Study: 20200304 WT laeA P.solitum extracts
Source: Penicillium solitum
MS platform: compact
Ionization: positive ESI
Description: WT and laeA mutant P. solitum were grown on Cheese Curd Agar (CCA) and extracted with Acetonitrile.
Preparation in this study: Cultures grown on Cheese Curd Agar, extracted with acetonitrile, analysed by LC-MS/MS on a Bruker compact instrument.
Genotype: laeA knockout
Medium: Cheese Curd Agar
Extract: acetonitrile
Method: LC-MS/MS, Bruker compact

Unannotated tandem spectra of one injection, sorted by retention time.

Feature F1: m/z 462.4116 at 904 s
{95.0892, 330}
{97.0976, 594}
{98.1133, 240}
{107.0646, 236}
{111.1165, 448}
{133.0852, 999}
{134.9953, 443}
{135.0836, 236}
{178.1001, 283}
{184.0405, 269}
{184.9096, 344}
{195.1192, 335}
{196.1008, 240}
{240.1969, 278}
{295.2471, 250}
{299.1792, 240}
{349.0551, 240}
{351.2263, 745}
{352.2221, 419}
{364.3754, 316}
{403.3493, 240}
{460.3464, 509}

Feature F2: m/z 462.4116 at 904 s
{97.0979, 558}
{98.1072, 324}
{109.0982, 746}
{111.1215, 406}
{113.1527, 391}
{129.9869, 396}
{133.0835, 999}
{135.0002, 872}
{158.9648, 370}
{158.9908, 375}
{177.1247, 289}
{184.8819, 309}
{186.1330, 304}
{195.1218, 335}
{218.0909, 330}
{268.1754, 289}
{335.1940, 279}
{337.2280, 274}
{351.1530, 350}
{351.2029, 461}
{351.2526, 380}
{460.3586, 497}

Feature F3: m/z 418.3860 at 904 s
{97.1038, 610}
{111.1167, 573}
{115.9668, 331}
{118.0490, 247}
{125.0661, 431}
{129.9880, 505}
{151.0971, 999}
{155.0676, 252}
{162.9545, 373}
{162.9880, 257}
{186.0178, 252}
{236.1432, 284}
{252.2052, 279}
{253.1907, 273}
{262.1808, 331}
{293.1381, 452}
{297.2858, 257}
{329.1652, 347}
{343.1225, 279}
{347.2047, 326}
{360.2916, 252}
{375.2263, 263}

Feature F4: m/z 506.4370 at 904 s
{97.0993, 234}
{111.1143, 330}
{116.0522, 376}
{125.1301, 339}
{129.9877, 999}
{133.0858, 417}
{134.9982, 298}
{149.0238, 302}
{151.0908, 275}
{174.1302, 293}
{175.1167, 257}
{177.1156, 252}
{189.0860, 280}
{195.1405, 587}
{316.2125, 284}
{318.2662, 229}
{359.2548, 275}
{393.9201, 229}
{437.1913, 238}
{438.2104, 326}
{438.2467, 275}
{504.3337, 229}

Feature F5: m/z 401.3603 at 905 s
{98.1073, 239}
{120.9874, 206}
{129.9890, 890}
{149.1024, 194}
{158.9627, 295}
{192.1479, 222}
{196.0373, 198}
{198.2467, 194}
{201.9436, 206}
{215.0898, 239}
{235.1241, 279}
{239.0843, 263}
{239.1546, 222}
{259.0601, 255}
{283.2647, 999}
{311.2940, 704}
{312.2979, 214}
{312.3412, 243}
{324.0400, 218}
{336.2934, 202}
{375.3138, 251}
{399.3034, 659}

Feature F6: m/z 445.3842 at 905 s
{95.0875, 197}
{97.1009, 272}
{121.0668, 475}
{129.9866, 222}
{167.9924, 974}
{175.9576, 175}
{183.0992, 228}
{183.1345, 237}
{184.8867, 222}
{184.9867, 159}
{195.1212, 184}
{233.1853, 178}
{291.3006, 169}
{302.2482, 528}
{303.2485, 278}
{311.2963, 231}
{317.1049, 162}
{366.3012, 209}
{379.3121, 319}
{427.3149, 159}
{443.2621, 256}
{443.3293, 999}

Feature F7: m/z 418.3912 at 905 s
{98.1174, 549}
{113.1013, 762}
{119.0859, 562}
{133.0859, 574}
{149.0210, 699}
{155.9972, 524}
{177.0271, 562}
{184.0358, 649}
{187.0949, 624}
{202.0393, 724}
{209.9840, 624}
{221.0512, 574}
{224.0376, 537}
{251.0380, 537}
{268.2653, 612}
{283.2668, 936}
{293.1419, 999}
{352.2433, 537}
{386.2372, 537}
{390.1973, 674}
{393.2482, 574}
{416.3157, 749}

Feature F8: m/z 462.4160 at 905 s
{95.0869, 388}
{111.0440, 323}
{111.1173, 564}
{119.0819, 417}
{120.9834, 523}
{130.1586, 282}
{133.0897, 294}
{149.0775, 317}
{158.9634, 429}
{173.0204, 305}
{195.1196, 511}
{219.0588, 288}
{247.1274, 352}
{302.2441, 400}
{316.2035, 400}
{334.2391, 376}
{351.2071, 999}
{361.1740, 317}
{364.3906, 311}
{393.9597, 282}
{397.3216, 300}
{433.2942, 364}

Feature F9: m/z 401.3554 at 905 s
{97.1030, 310}
{101.0618, 168}
{119.0851, 221}
{121.0613, 268}
{121.0954, 193}
{129.9926, 185}
{132.0995, 182}
{139.0758, 185}
{161.1372, 175}
{186.0012, 175}
{187.0721, 235}
{219.2204, 182}
{283.2656, 482}
{284.2715, 300}
{311.2872, 999}
{312.3153, 310}
{334.2402, 246}
{338.3305, 185}
{381.2009, 196}
{383.2685, 318}
{383.3969, 203}
{399.3127, 899}

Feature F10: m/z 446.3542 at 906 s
{125.1337, 33}
{167.9934, 358}
{177.1136, 40}
{185.1189, 33}
{302.2474, 999}
{303.2469, 187}
{315.1780, 106}
{379.3192, 45}
{427.3080, 37}
{444.2472, 172}
{444.3575, 92}

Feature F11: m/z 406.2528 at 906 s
{107.0588, 20}
{109.1122, 17}
{119.0841, 87}
{142.0273, 16}
{142.0592, 24}
{149.0271, 22}
{182.0418, 15}
{195.1059, 18}
{196.1111, 195}
{197.1125, 23}
{199.0896, 22}
{293.1287, 53}
{294.1453, 19}
{320.2617, 17}
{336.2506, 22}
{336.2841, 16}
{337.2458, 21}
{349.1900, 17}
{390.2374, 22}
{391.2269, 18}
{404.3719, 24}
{406.2549, 999}

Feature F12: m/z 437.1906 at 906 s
{107.0478, 31}
{113.0944, 36}
{121.1100, 28}
{141.0901, 25}
{162.0137, 21}
{162.0677, 21}
{165.1322, 29}
{170.9801, 27}
{174.1222, 26}
{181.1017, 27}
{217.1479, 26}
{271.1196, 23}
{271.1930, 25}
{286.9958, 23}
{291.2209, 22}
{297.1292, 28}
{303.1206, 121}
{320.2890, 28}
{361.1697, 21}
{367.2144, 35}
{435.2123, 22}
{437.1945, 999}

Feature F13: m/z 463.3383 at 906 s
{116.9807, 70}
{119.0844, 232}
{133.0862, 81}
{155.0428, 56}
{158.9972, 62}
{182.0777, 133}
{210.1030, 112}
{219.0625, 118}
{241.0408, 59}
{304.1715, 75}
{318.2425, 84}
{337.2113, 66}
{341.1963, 133}
{351.2151, 321}
{353.2385, 62}
{359.2090, 80}
{377.2234, 64}
{407.2104, 63}
{422.2439, 139}
{429.2725, 62}
{461.2999, 347}
{463.3391, 999}

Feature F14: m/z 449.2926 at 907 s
{127.1127, 7}
{133.0876, 17}
{167.9943, 65}
{177.1107, 8}
{197.1559, 7}
{245.2272, 9}
{263.2278, 11}
{267.1861, 9}
{302.2515, 15}
{303.2499, 31}
{303.2949, 7}
{304.2550, 7}
{314.9556, 9}
{433.3349, 8}
{435.3762, 11}
{447.1278, 7}
{447.1928, 10}
{447.2295, 19}
{447.2902, 24}
{447.3546, 23}
{447.3835, 24}
{449.2899, 999}

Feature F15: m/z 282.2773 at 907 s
{95.0869, 999}
{96.0891, 163}
{97.0650, 519}
{97.1017, 710}
{98.1039, 198}
{100.0765, 635}
{100.1106, 151}
{105.0729, 134}
{107.0857, 572}
{108.0914, 104}
{109.1008, 293}
{111.0812, 265}
{114.0908, 298}
{121.1006, 502}
{123.1190, 99}
{125.0952, 177}
{128.1053, 159}
{134.0961, 103}
{135.1191, 217}
{147.1118, 91}
{149.1327, 234}
{240.2701, 104}

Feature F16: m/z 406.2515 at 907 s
{95.0855, 13}
{112.0496, 14}
{119.0865, 57}
{120.0904, 13}
{127.0337, 18}
{142.0586, 23}
{163.1159, 14}
{171.0576, 15}
{176.0190, 16}
{185.1443, 14}
{189.0844, 19}
{194.1025, 16}
{196.1114, 155}
{232.0882, 17}
{258.2120, 16}
{293.1399, 34}
{336.2454, 17}
{336.2989, 15}
{391.2286, 30}
{404.2291, 14}
{404.2635, 16}
{406.2570, 999}

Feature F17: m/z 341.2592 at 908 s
{97.1009, 138}
{98.0640, 99}
{107.0858, 107}
{109.0969, 105}
{121.1086, 192}
{125.0959, 99}
{128.1138, 95}
{130.1553, 99}
{131.0188, 97}
{134.0966, 261}
{135.0985, 192}
{142.1163, 117}
{143.1244, 89}
{159.0901, 101}
{174.9957, 107}
{200.2105, 87}
{240.0898, 87}
{254.0905, 113}
{255.1144, 85}
{296.3401, 93}
{339.2840, 999}
{339.3271, 303}

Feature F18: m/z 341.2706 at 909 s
{95.0888, 159}
{96.0858, 98}
{109.1004, 147}
{111.1182, 144}
{124.1103, 100}
{127.1066, 108}
{134.0947, 153}
{140.1122, 81}
{147.1171, 81}
{170.1198, 121}
{181.1581, 94}
{183.0747, 89}
{187.0939, 77}
{188.9780, 77}
{192.9610, 104}
{211.9343, 87}
{236.1204, 93}
{315.1870, 89}
{328.2052, 123}
{339.2898, 608}
{339.3300, 142}
{341.2680, 999}

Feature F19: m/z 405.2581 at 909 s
{111.1171, 13}
{112.0478, 28}
{116.0494, 13}
{119.0868, 43}
{120.0387, 14}
{135.0028, 14}
{138.1243, 14}
{142.0612, 22}
{155.0772, 18}
{175.0050, 14}
{181.0604, 13}
{196.1087, 40}
{197.1334, 16}
{211.0047, 13}
{213.0447, 14}
{280.1166, 13}
{293.1447, 34}
{294.1387, 20}
{336.2485, 15}
{359.2867, 16}
{403.2640, 15}
{405.2621, 999}

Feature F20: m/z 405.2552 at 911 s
{111.0384, 231}
{112.0513, 349}
{119.0858, 821}
{127.0378, 261}
{149.0251, 246}
{171.0603, 310}
{172.1270, 305}
{196.1114, 999}
{196.1382, 610}
{197.1145, 334}
{225.0648, 236}
{242.2012, 310}
{261.1419, 261}
{284.2696, 448}
{293.1537, 635}
{302.2487, 246}
{308.2877, 276}
{349.1717, 280}
{390.2127, 325}
{403.2321, 295}
{403.2772, 404}
{403.3047, 305}

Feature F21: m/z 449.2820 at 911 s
{129.9826, 8}
{133.0868, 9}
{157.0502, 6}
{161.1382, 5}
{167.9975, 17}
{185.0268, 6}
{221.1440, 7}
{239.1509, 9}
{239.1764, 5}
{303.2431, 9}
{333.8939, 7}
{423.2520, 5}
{447.2465, 11}
{447.3095, 14}
{447.3500, 21}
{449.2881, 999}

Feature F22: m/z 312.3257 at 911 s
{97.0114, 60}
{99.0820, 83}
{100.0812, 71}
{102.0951, 78}
{107.0839, 48}
{107.0978, 51}
{114.0973, 43}
{126.9936, 54}
{139.1097, 61}
{161.0954, 93}
{170.1308, 51}
{181.1577, 45}
{188.9824, 43}
{233.1902, 86}
{238.2486, 50}
{253.1494, 55}
{260.2127, 44}
{270.2815, 193}
{271.2914, 60}
{284.3036, 70}
{310.3421, 43}
{312.3251, 999}

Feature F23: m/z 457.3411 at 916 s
{118.9692, 209}
{119.0952, 131}
{157.1619, 137}
{167.1067, 131}
{167.9683, 158}
{186.1202, 158}
{200.1924, 146}
{219.9929, 182}
{224.1778, 161}
{229.1704, 140}
{283.2645, 379}
{295.2102, 197}
{302.2422, 206}
{320.2600, 417}
{326.1859, 152}
{337.7216, 149}
{339.3226, 146}
{347.1165, 170}
{454.7847, 134}
{455.2577, 307}
{455.3663, 999}
{455.4271, 393}

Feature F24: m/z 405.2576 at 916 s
{98.0736, 11}
{112.0500, 18}
{119.0851, 17}
{126.0923, 9}
{129.0191, 9}
{135.0072, 9}
{142.0606, 21}
{155.0663, 26}
{157.0650, 9}
{173.1375, 9}
{184.9825, 9}
{196.1242, 26}
{210.1034, 9}
{211.1746, 9}
{284.2708, 9}
{293.1399, 35}
{334.1898, 10}
{341.1585, 9}
{349.1931, 14}
{367.1467, 9}
{403.2538, 11}
{405.2624, 999}

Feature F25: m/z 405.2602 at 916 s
{98.0363, 15}
{127.0393, 13}
{135.0011, 18}
{142.0644, 25}
{149.0325, 14}
{155.0670, 13}
{184.8914, 19}
{196.1134, 30}
{219.1869, 13}
{232.0934, 15}
{248.1686, 14}
{289.1827, 13}
{292.1280, 12}
{293.0881, 12}
{293.1320, 54}
{293.1625, 22}
{336.2498, 36}
{403.1932, 22}
{403.2460, 19}
{403.2776, 12}
{403.3142, 14}
{405.2613, 999}

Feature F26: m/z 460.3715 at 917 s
{120.9914, 49}
{158.9672, 52}
{178.9946, 40}
{193.0748, 32}
{197.0797, 31}
{206.0170, 32}
{279.1932, 31}
{285.3110, 31}
{302.2465, 109}
{303.2588, 77}
{311.2022, 40}
{318.2359, 38}
{457.3432, 62}
{458.2909, 130}
{458.3543, 999}

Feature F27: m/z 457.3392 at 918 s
{107.9702, 223}
{118.9700, 455}
{119.0850, 483}
{126.9866, 288}
{129.9859, 353}
{181.0813, 227}
{189.0193, 244}
{219.9814, 284}
{232.0853, 471}
{299.0770, 219}
{302.2472, 572}
{314.1924, 268}
{318.2383, 313}
{320.2651, 540}
{321.2503, 459}
{329.1002, 394}
{383.1428, 244}
{411.2472, 256}
{439.3380, 219}
{455.2144, 240}
{455.3571, 999}
{455.4008, 605}

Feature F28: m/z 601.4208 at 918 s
{97.0664, 83}
{129.9907, 114}
{133.0869, 145}
{177.1102, 67}
{215.0272, 65}
{218.0963, 89}
{219.1333, 63}
{226.9503, 69}
{227.9538, 67}
{288.1371, 78}
{332.2288, 91}
{339.0924, 67}
{358.9674, 72}
{359.8695, 60}
{369.1698, 85}
{467.3089, 63}
{537.3310, 71}
{557.4125, 62}
{599.3256, 73}
{599.3618, 143}
{599.4446, 999}
{599.5437, 120}

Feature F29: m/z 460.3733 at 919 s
{119.0882, 134}
{127.0368, 41}
{135.0048, 45}
{210.1156, 41}
{218.0698, 41}
{220.0654, 59}
{246.2533, 45}
{283.3089, 40}
{302.2466, 110}
{303.2467, 49}
{318.2415, 41}
{320.1393, 44}
{320.2531, 40}
{323.1227, 49}
{325.1490, 42}
{333.1428, 46}
{441.1528, 44}
{457.3451, 92}
{458.2803, 206}
{458.3580, 999}
{458.4566, 44}
{460.3721, 111}

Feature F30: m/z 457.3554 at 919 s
{107.0792, 7}
{118.9735, 7}
{119.0927, 7}
{150.1053, 6}
{183.0942, 7}
{189.0190, 6}
{197.1070, 6}
{233.0148, 8}
{253.8700, 6}
{269.1533, 7}
{284.3558, 7}
{315.1243, 13}
{318.2800, 6}
{319.2446, 10}
{320.2596, 24}
{320.3119, 6}
{321.2494, 7}
{329.1108, 15}
{330.1127, 8}
{372.2005, 6}
{455.3705, 37}
{457.3503, 999}

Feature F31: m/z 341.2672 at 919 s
{95.0837, 182}
{97.0652, 408}
{97.1004, 794}
{98.1045, 327}
{100.0811, 254}
{101.1157, 128}
{107.0820, 263}
{108.0917, 201}
{109.1000, 240}
{110.1028, 176}
{111.0774, 151}
{121.1016, 261}
{122.1051, 132}
{123.1176, 130}
{125.0952, 153}
{129.9889, 132}
{135.0025, 147}
{135.1164, 194}
{149.1312, 213}
{192.1836, 130}
{321.3389, 161}
{341.2646, 999}

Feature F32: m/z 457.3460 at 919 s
{103.0151, 10}
{107.9707, 10}
{118.9740, 20}
{133.0836, 10}
{165.0926, 13}
{181.0851, 15}
{194.1236, 9}
{301.1179, 11}
{302.2446, 24}
{313.1729, 19}
{315.1173, 16}
{318.2464, 14}
{320.2537, 23}
{323.1460, 15}
{326.7954, 11}
{331.1241, 12}
{334.2398, 10}
{348.2272, 9}
{370.2612, 9}
{455.3458, 36}
{455.3723, 55}
{457.3509, 999}

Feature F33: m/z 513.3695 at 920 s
{99.1155, 36}
{116.0532, 67}
{129.9818, 34}
{130.0059, 30}
{133.0896, 73}
{172.1142, 46}
{214.0484, 32}
{256.2626, 76}
{427.2617, 32}
{497.2201, 34}
{511.3187, 43}
{511.3993, 999}

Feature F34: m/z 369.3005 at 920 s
{96.9223, 110}
{113.1296, 62}
{120.9861, 63}
{129.9840, 172}
{132.9895, 81}
{133.1052, 69}
{142.1619, 79}
{151.1457, 77}
{158.0956, 172}
{181.0063, 65}
{201.0894, 72}
{218.0735, 70}
{232.0925, 295}
{253.0702, 73}
{283.2628, 121}
{299.0759, 85}
{315.2342, 63}
{324.3263, 713}
{324.3687, 209}
{325.3343, 230}
{367.2795, 95}
{369.3030, 999}

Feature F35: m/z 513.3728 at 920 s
{99.1135, 43}
{133.0847, 34}
{172.1161, 36}
{177.1119, 50}
{228.2285, 40}
{256.2740, 70}
{283.2604, 72}
{283.2960, 33}
{313.1109, 33}
{425.2235, 44}
{439.2093, 53}
{511.3429, 33}
{511.4032, 999}

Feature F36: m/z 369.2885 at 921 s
{95.0916, 170}
{100.0781, 115}
{107.9807, 96}
{121.0658, 133}
{128.1470, 154}
{149.0909, 142}
{155.1012, 94}
{163.0079, 107}
{186.9057, 96}
{207.1367, 98}
{209.0092, 102}
{213.0175, 94}
{226.9553, 118}
{232.0960, 163}
{255.1464, 98}
{256.1243, 96}
{286.1392, 105}
{324.3267, 999}
{324.3919, 124}
{325.3333, 324}
{337.2188, 115}
{367.2289, 139}

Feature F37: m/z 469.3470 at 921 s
{110.8819, 25}
{116.0524, 178}
{129.9872, 29}
{133.0845, 61}
{158.9606, 23}
{172.1147, 218}
{173.1127, 28}
{173.1244, 29}
{208.0739, 28}
{258.1086, 26}
{268.0383, 26}
{286.0549, 25}
{321.0916, 75}
{332.2181, 26}
{367.2640, 26}
{425.2492, 26}
{467.3687, 747}
{469.3522, 999}

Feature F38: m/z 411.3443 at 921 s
{107.0856, 35}
{120.9864, 34}
{129.9850, 57}
{165.0494, 38}
{177.0553, 32}
{184.8967, 36}
{189.0497, 36}
{205.1024, 41}
{217.1399, 32}
{221.0302, 51}
{225.1773, 68}
{273.1483, 35}
{274.1400, 35}
{285.0687, 36}
{285.1677, 32}
{298.2315, 54}
{324.0697, 39}
{353.0879, 36}
{403.7743, 43}
{409.2575, 85}
{409.3101, 39}
{411.3453, 999}

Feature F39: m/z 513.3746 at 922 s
{129.9919, 33}
{133.0854, 73}
{172.1124, 51}
{256.2655, 75}
{283.2621, 56}
{425.2205, 46}
{428.2539, 35}
{511.3954, 999}

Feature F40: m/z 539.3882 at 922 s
{537.3425, 999}
{539.3929, 608}

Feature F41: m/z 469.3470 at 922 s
{116.0546, 166}
{129.9883, 36}
{133.0834, 33}
{172.1148, 349}
{194.1196, 28}
{239.1812, 27}
{245.0416, 30}
{320.2505, 46}
{467.3709, 873}
{469.3503, 999}

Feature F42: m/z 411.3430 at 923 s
{107.0924, 58}
{120.9949, 60}
{130.0759, 42}
{133.0849, 47}
{150.0917, 57}
{159.1217, 51}
{172.0222, 42}
{209.0150, 40}
{218.0881, 44}
{219.0658, 60}
{234.9181, 42}
{241.0324, 41}
{245.9587, 55}
{279.2201, 43}
{298.2017, 46}
{305.1791, 40}
{307.0442, 62}
{350.2635, 56}
{355.0496, 43}
{356.2545, 41}
{399.2907, 53}
{411.3479, 999}

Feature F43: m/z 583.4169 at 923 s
{581.3666, 999}
{583.4236, 432}

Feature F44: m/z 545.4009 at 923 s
{129.9873, 30}
{135.0036, 15}
{162.9897, 12}
{256.1097, 12}
{291.0081, 11}
{295.0627, 19}
{318.2390, 20}
{319.2263, 12}
{325.8900, 12}
{331.1072, 11}
{331.1945, 12}
{334.2427, 13}
{346.1891, 12}
{398.1321, 15}
{437.1891, 39}
{438.2148, 16}
{503.3859, 12}
{527.2802, 12}
{543.3834, 32}
{543.4160, 22}
{543.5658, 14}
{545.4065, 999}

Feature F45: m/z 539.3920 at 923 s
{537.3417, 999}
{539.3918, 859}

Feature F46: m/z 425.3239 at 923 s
{114.0892, 76}
{121.1068, 59}
{167.1044, 77}
{172.1057, 60}
{175.1111, 77}
{189.0141, 211}
{199.1494, 98}
{225.0960, 97}
{254.2458, 65}
{259.0419, 81}
{292.2831, 67}
{301.1491, 231}
{315.1312, 150}
{318.2373, 130}
{319.2578, 147}
{320.2614, 73}
{340.1847, 64}
{365.1814, 106}
{423.1969, 197}
{423.3443, 722}
{423.3862, 222}
{425.3241, 999}

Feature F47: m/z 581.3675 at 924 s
{97.1003, 7}
{107.9643, 7}
{118.9750, 8}
{125.0552, 6}
{133.0884, 9}
{135.0029, 9}
{158.9780, 6}
{176.1163, 8}
{187.1167, 7}
{218.0751, 6}
{241.8985, 6}
{317.9487, 7}
{318.2493, 9}
{347.2172, 9}
{361.2886, 8}
{406.3038, 7}
{445.2479, 8}
{525.3290, 7}
{537.3652, 7}
{566.2267, 8}
{579.3472, 11}
{581.3732, 999}

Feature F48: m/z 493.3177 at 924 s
{133.0885, 5}
{142.0596, 7}
{189.1150, 6}
{301.1387, 5}
{318.7989, 8}
{320.2542, 13}
{491.2985, 10}
{491.3393, 17}
{493.3151, 999}

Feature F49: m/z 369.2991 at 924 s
{95.0872, 61}
{109.0991, 47}
{117.9694, 52}
{119.0573, 54}
{131.0391, 54}
{133.0871, 55}
{135.0032, 69}
{158.0976, 65}
{175.9947, 48}
{176.1214, 54}
{179.0700, 78}
{195.9799, 57}
{232.0892, 87}
{232.1249, 50}
{283.2652, 75}
{302.1280, 52}
{324.3257, 747}
{325.3336, 229}
{326.3431, 70}
{328.1973, 59}
{367.2320, 56}
{369.2979, 999}

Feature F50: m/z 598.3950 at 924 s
{100.1265, 46}
{133.0859, 77}
{166.0879, 145}
{177.1141, 59}
{185.1214, 30}
{186.1378, 31}
{232.1295, 35}
{301.2893, 32}
{318.2361, 64}
{319.2436, 31}
{322.1941, 33}
{325.0020, 32}
{332.2207, 38}
{333.2150, 32}
{408.0826, 30}
{549.7075, 31}
{578.1858, 35}
{584.4594, 31}
{584.7006, 33}
{595.3724, 87}
{596.3873, 96}
{598.3975, 999}

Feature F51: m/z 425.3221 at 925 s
{119.0881, 162}
{133.0829, 90}
{158.0204, 70}
{167.1034, 179}
{186.0212, 66}
{189.0188, 173}
{195.0586, 64}
{199.1302, 64}
{200.0461, 63}
{224.0450, 66}
{233.1114, 64}
{258.0425, 93}
{301.1332, 205}
{315.0883, 64}
{315.1226, 204}
{318.2405, 182}
{319.1936, 68}
{321.1583, 76}
{342.2266, 63}
{357.1675, 61}
{387.1700, 76}
{423.3437, 999}

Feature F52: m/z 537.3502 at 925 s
{171.0595, 7}
{214.1136, 5}
{232.0963, 9}
{233.1551, 5}
{266.9690, 5}
{266.9913, 6}
{337.0762, 5}
{350.2427, 5}
{359.2575, 6}
{365.2871, 7}
{408.7941, 7}
{425.2053, 6}
{535.3362, 6}
{537.3430, 999}

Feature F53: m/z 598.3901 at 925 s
{129.9946, 71}
{133.0915, 124}
{164.1287, 60}
{232.1256, 60}
{249.0152, 74}
{257.2649, 63}
{290.9393, 60}
{302.2272, 68}
{318.2542, 85}
{319.2498, 65}
{333.2332, 59}
{403.2537, 64}
{425.3134, 58}
{495.4133, 66}
{511.3482, 69}
{571.2119, 58}
{595.7437, 78}
{595.8492, 85}
{595.9383, 63}
{596.3920, 194}
{596.4601, 83}
{598.3972, 999}

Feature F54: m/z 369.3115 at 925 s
{95.0867, 264}
{102.1055, 201}
{105.0844, 166}
{109.1050, 166}
{114.1337, 157}
{118.9676, 226}
{129.9928, 254}
{134.9983, 160}
{149.0524, 176}
{158.0952, 267}
{194.1351, 163}
{203.0261, 229}
{232.0939, 214}
{233.0999, 214}
{235.1205, 214}
{280.2245, 166}
{283.2606, 500}
{309.1095, 160}
{324.3289, 999}
{325.3297, 361}
{326.3270, 286}
{352.1677, 261}

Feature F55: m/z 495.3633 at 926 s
{493.3150, 999}
{495.3656, 526}

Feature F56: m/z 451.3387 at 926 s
{449.2898, 999}
{451.3388, 166}

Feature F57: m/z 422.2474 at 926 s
{115.9648, 124}
{119.0858, 999}
{121.0901, 187}
{127.1099, 104}
{129.9863, 114}
{130.1578, 106}
{142.0657, 150}
{142.1238, 227}
{146.9826, 104}
{149.0352, 126}
{200.0402, 154}
{201.0567, 124}
{213.1991, 108}
{236.9985, 102}
{250.1542, 114}
{269.2159, 106}
{304.1807, 136}
{305.2253, 122}
{318.2327, 150}
{365.3540, 102}
{420.2237, 155}
{420.2774, 951}

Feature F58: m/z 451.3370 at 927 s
{449.2885, 999}
{451.3404, 374}

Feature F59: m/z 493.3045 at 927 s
{129.9873, 545}
{318.2363, 757}
{320.2586, 999}
{491.3136, 575}

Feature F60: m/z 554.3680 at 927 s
{115.0922, 65}
{133.0870, 78}
{151.0406, 47}
{175.1324, 67}
{177.1137, 96}
{213.2248, 65}
{257.2398, 64}
{301.2692, 52}
{313.1866, 69}
{314.1976, 44}
{318.2430, 44}
{334.2387, 49}
{371.2499, 59}
{485.0168, 54}
{507.9543, 50}
{539.4124, 47}
{539.4741, 47}
{551.3691, 90}
{552.2820, 47}
{552.3589, 121}
{552.4020, 68}
{554.3728, 999}

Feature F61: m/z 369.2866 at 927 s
{95.0834, 336}
{107.9644, 190}
{116.9893, 140}
{158.0948, 248}
{184.1386, 120}
{184.9932, 140}
{185.0560, 95}
{186.0174, 108}
{194.1212, 98}
{217.0750, 108}
{231.0348, 98}
{237.0016, 130}
{239.0393, 110}
{239.1168, 108}
{264.2045, 123}
{269.2574, 105}
{276.2618, 108}
{283.2791, 113}
{300.1922, 153}
{302.1264, 175}
{324.3235, 999}
{325.3316, 305}

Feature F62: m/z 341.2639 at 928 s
{95.0858, 216}
{97.0684, 104}
{97.1019, 103}
{97.1089, 117}
{98.1030, 87}
{100.0762, 79}
{109.1066, 101}
{110.1043, 77}
{115.0920, 147}
{117.0593, 79}
{121.1016, 69}
{122.0803, 68}
{135.1127, 100}
{149.1387, 81}
{151.9683, 66}
{153.1288, 72}
{165.1700, 76}
{183.1436, 84}
{193.1187, 73}
{232.9753, 69}
{339.1424, 96}
{341.2670, 999}

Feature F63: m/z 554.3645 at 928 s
{109.1087, 339}
{127.1472, 367}
{129.9863, 344}
{133.0859, 784}
{135.1105, 293}
{173.1216, 350}
{275.2171, 327}
{292.2397, 423}
{318.2346, 418}
{320.2591, 604}
{336.2184, 355}
{338.2401, 310}
{338.3863, 310}
{353.2687, 299}
{372.1176, 293}
{474.2994, 355}
{496.2094, 305}
{508.3628, 367}
{513.3618, 310}
{551.3483, 468}
{552.3528, 999}
{552.4070, 700}
